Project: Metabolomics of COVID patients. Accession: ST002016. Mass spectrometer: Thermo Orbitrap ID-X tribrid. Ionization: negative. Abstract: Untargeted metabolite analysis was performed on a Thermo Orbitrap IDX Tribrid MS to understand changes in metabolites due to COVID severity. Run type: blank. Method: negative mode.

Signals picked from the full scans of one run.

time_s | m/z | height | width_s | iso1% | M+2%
3 | 112.9833 | 2.9e6 | 2 | - | -
3 | 116.9261 | 2.4e6 | 2 | - | -
3 | 89.0225 | 1.1e6 | 2 | - | -
6 | 89.0225 | 1.0e6 | 4 | - | -
8 | 116.9260 | 2.3e6 | 3 | - | -
8 | 112.9833 | 3.0e6 | 2 | - | -
9 | 112.9832 | 3.0e6 | 4 | - | -
9 | 89.0226 | 1.0e6 | 3 | - | -
11 | 112.9833 | 3.0e6 | 2 | - | -
11 | 116.9261 | 2.4e6 | 2 | 0 | -
12 | 89.0226 | 1.0e6 | 3 | - | -
13 | 112.9832 | 3.1e6 | 6 | - | -
16 | 89.0225 | 1.1e6 | 7 | - | -
17 | 116.9261 | 3.2e6 | 2 | - | -
17 | 112.9833 | 2.7e6 | 2 | - | -
18 | 112.9832 | 2.9e6 | 2 | - | -
18 | 99.9236 | 1.0e6 | 5 | - | -
19 | 116.9260 | 3.8e6 | 2 | - | -
20 | 112.9832 | 2.8e6 | 2 | - | -
20 | 116.9260 | 4.0e6 | 2 | - | -
23 | 99.9237 | 1.2e6 | 6 | - | -
24 | 116.9260 | 4.2e6 | 6 | - | -
24 | 89.0226 | 1.2e6 | 11 | - | -
24 | 99.9237 | 1.1e6 | 3 | - | -
29 | 116.9260 | 3.9e6 | 2 | - | -
29 | 112.9832 | 2.7e6 | 8 | - | -
30 | 99.9237 | 1.1e6 | 5 | - | -
31 | 116.9260 | 3.5e6 | 3 | - | -
32 | 89.0226 | 1.0e6 | 2 | - | -
36 | 116.9260 | 3.6e6 | 4 | 0 | -
36 | 89.0225 | 1.1e6 | 5 | - | -
36 | 99.9237 | 1.1e6 | 4 | - | -
38 | 116.9260 | 3.6e6 | 4 | 0 | -
38 | 112.9833 | 2.4e6 | 2 | - | -
38 | 89.0225 | 1.1e6 | 7 | - | -
38 | 99.9237 | 1.1e6 | 6 | - | -
41 | 116.9260 | 3.1e6 | 3 | - | -
44 | 116.9260 | 2.3e6 | 3 | - | -
44 | 112.9832 | 3.7e6 | 7 | - | -
45 | 89.0225 | 1.0e6 | 4 | - | -
45 | 112.9832 | 4.4e6 | 1 | - | -
46 | 112.9833 | 4.4e6 | 1 | - | -
46 | 248.9548 | 1.0e6 | 4 | 4 | 1
46 | 116.9261 | 2.0e6 | 2 | - | -
47 | 112.9832 | 4.2e6 | 2 | - | -
48 | 116.9259 | 2.7e6 | 3 | - | -
48 | 99.9237 | 8.3e5 | 5 | - | -
49 | 112.9832 | 3.0e6 | 1 | - | -
49 | 89.0225 | 1.1e6 | 4 | - | -
49 | 112.9833 | 2.7e6 | 1 | - | -
49 | 235.9209 | 1.1e6 | 2 | - | -
51 | 116.9260 | 3.4e6 | 4 | 0 | -
51 | 112.9832 | 2.5e6 | 3 | - | -
52 | 89.0225 | 1.2e6 | 5 | - | -
52 | 99.9237 | 1.1e6 | 8 | - | -
53 | 112.9833 | 2.0e6 | 2 | - | -
54 | 116.9260 | 3.5e6 | 2 | - | -
56 | 116.9260 | 3.5e6 | 3 | 0 | -
56 | 112.9832 | 1.9e6 | 3 | - | -
59 | 99.9237 | 9.6e5 | 3 | - | -
64 | 99.9237 | 1.1e6 | 7 | - | -
65 | 89.0226 | 1.2e6 | 16 | - | -
66 | 116.9260 | 3.7e6 | 6 | - | -
67 | 99.9238 | 9.8e5 | 2 | - | -
68 | 112.9832 | 1.7e6 | 6 | - | -
71 | 116.9260 | 3.6e6 | 5 | - | -
71 | 99.9237 | 1.1e6 | 5 | - | -
72 | 368.9973 | 8.8e5 | 341 | 8 | 7
73 | 99.9238 | 1.1e6 | 3 | - | -
74 | 116.9260 | 3.7e6 | 4 | - | -
74 | 112.9833 | 1.6e6 | 5 | - | -
74 | 99.9237 | 1.1e6 | 6 | - | -
76 | 235.9208 | 1.7e6 | 330 | - | -
78 | 116.9260 | 3.8e6 | 5 | - | -
78 | 100.9315 | 8.0e5 | 10 | - | -
79 | 89.0225 | 1.3e6 | 7 | - | -
82 | 89.0225 | 1.5e6 | 8 | - | -
82 | 99.9237 | 1.1e6 | 10 | - | -
83 | 99.9237 | 1.0e6 | 2 | - | -
85 | 116.9260 | 3.7e6 | 2 | - | -
85 | 100.9315 | 8.3e5 | 5 | - | -
86 | 112.9833 | 1.4e6 | 7 | - | -
87 | 116.9260 | 3.8e6 | 4 | - | -
88 | 89.0226 | 1.2e6 | 2 | - | -
90 | 89.0225 | 1.2e6 | 4 | - | -
91 | 112.9832 | 1.3e6 | 3 | - | -
92 | 89.0226 | 1.2e6 | 2 | - | -
94 | 112.9832 | 1.3e6 | 8 | - | -
94 | 99.9237 | 1.0e6 | 2 | - | -
94 | 100.9314 | 8.0e5 | 3 | - | -
95 | 116.9260 | 3.8e6 | 7 | 0 | -
96 | 89.0226 | 1.2e6 | 3 | - | -
96 | 99.9237 | 1.2e6 | 10 | - | -
97 | 116.9260 | 3.7e6 | 4 | - | -
102 | 116.9260 | 3.8e6 | 4 | 0 | -
105 | 89.0225 | 1.2e6 | 5 | - | -
105 | 112.9833 | 1.2e6 | 6 | - | -
105 | 99.9237 | 1.1e6 | 2 | - | -
105 | 99.9237 | 1.1e6 | 5 | - | -
109 | 89.0226 | 1.0e6 | 3 | - | -
